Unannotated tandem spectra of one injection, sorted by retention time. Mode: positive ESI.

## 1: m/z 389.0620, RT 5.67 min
116.9678=30
195.0365=100
371.0557=17
389.0656=6

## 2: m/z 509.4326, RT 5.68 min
59.0613=39
151.0788=9
191.1132=7
195.0348=15
263.2464=2
391.3132=2
448.9835=13
451.3763=16
491.4752=8
509.4280=100

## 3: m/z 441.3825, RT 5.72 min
59.0630=100
134.9965=6
153.0024=6
383.3178=20
441.3820=94

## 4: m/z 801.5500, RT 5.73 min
203.1429=5
219.1737=100
728.4600=6
784.5223=33
801.5468=56

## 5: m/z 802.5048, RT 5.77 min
219.1745=100
220.1778=52
729.4590=4
785.5261=25

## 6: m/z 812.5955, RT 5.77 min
184.0726=16
219.1743=6
627.5327=16
754.5345=100
812.6003=33

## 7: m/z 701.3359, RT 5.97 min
184.0737=100

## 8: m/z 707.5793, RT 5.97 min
127.0020=1
184.0741=18
185.0774=9
186.0775=12
187.0793=2
689.5641=2
705.3226=1
707.5835=100

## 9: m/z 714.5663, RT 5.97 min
184.0734=31
542.4869=22
573.4879=24
666.4806=35
703.5724=100

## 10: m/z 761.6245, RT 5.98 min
184.0741=29
703.5725=100
761.6240=12

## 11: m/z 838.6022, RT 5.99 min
184.0731=12
780.5502=100
838.6050=14

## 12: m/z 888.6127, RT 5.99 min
184.0725=11
830.5647=100
888.6170=19

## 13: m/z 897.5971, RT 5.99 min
184.0728=19
703.5722=100
897.6019=19

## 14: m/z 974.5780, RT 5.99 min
184.0733=10
780.5519=100
974.5765=24

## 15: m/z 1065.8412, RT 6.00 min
184.0721=15
666.4839=15
703.5730=100
725.5526=76
1065.8350=54

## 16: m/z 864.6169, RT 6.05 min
184.0735=10
806.5662=100
864.6199=15

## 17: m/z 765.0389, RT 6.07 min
184.0724=14
337.2751=12
542.4918=17
599.5088=6
621.4772=15
623.5000=100
624.5079=31
666.4719=34
706.5390=33
725.5543=93
745.4700=17
756.5504=16

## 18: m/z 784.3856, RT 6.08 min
184.0734=100
185.0764=28
186.0778=11

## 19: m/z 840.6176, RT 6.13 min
184.0742=12
782.5678=100
840.6205=17

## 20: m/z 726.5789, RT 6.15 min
542.4903=11
543.4938=44
666.4807=10
667.4823=100

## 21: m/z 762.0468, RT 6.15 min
184.0743=29
455.1801=4
462.7923=2
502.3321=10
502.5119=3
599.5056=6
621.4824=4
703.5746=49
703.6132=2
704.6058=6
726.5618=2
744.5671=2
757.5493=4
762.0432=100

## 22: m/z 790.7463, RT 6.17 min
184.0733=17
369.3503=100
404.3867=34
607.4653=7
649.5137=19
731.4547=9
732.5491=35
780.5526=5
781.5538=4
782.5574=10

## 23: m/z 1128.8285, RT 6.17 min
369.3492=9
645.4756=3
666.4698=2
692.5229=2
725.5607=34
726.5428=2
726.5594=12
727.5817=3
751.5552=12
751.5729=12
751.5964=3
752.5483=4
752.5872=3
802.5436=4
804.5306=7
805.5542=1
808.5582=3
828.5554=4
1088.0342=3
1128.8297=100

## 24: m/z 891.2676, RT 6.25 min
59.0630=8
184.0721=9
185.0710=3
831.5179=2
832.5848=24
833.5852=50
891.2763=100

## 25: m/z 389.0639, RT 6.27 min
116.9683=25
195.0366=100
371.0564=19

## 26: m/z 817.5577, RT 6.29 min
184.0733=38
185.0770=5
645.4800=17
758.5594=10
759.5724=86
769.4767=14
804.5408=5
805.5500=4
806.5668=100
807.5674=17
808.5724=17
809.5785=16
810.5721=5

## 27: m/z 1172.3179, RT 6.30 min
184.0742=6
696.4641=5
717.5801=5
718.5847=5
719.6084=6
732.5500=10
744.5538=3
754.5231=7
755.5294=4
755.5934=3
756.5406=10
758.5726=10
780.5427=10
782.5596=31
783.5604=10
783.5928=6
784.5527=8
804.5433=24
804.5704=4
805.5473=7
806.5415=11
806.5745=27
807.6003=5
828.5505=7
829.5651=7
977.6058=5
978.6165=6
1172.3302=100

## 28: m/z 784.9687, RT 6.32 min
125.0001=5
184.0737=100
185.0767=31
186.0780=12

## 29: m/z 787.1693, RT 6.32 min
125.0004=7
184.0738=100
185.0763=39
186.0780=38
187.0814=13
758.5699=28
782.5720=24

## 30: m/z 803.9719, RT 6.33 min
184.0733=72
185.0751=8
621.4786=35
745.4700=34
758.5639=19
782.5654=100
783.5713=98
784.5738=32

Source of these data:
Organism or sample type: Homo sapiens
Material: fasted plasma
Method: positive mode QTOF
Clinical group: bipolar disorder (type I)
Title: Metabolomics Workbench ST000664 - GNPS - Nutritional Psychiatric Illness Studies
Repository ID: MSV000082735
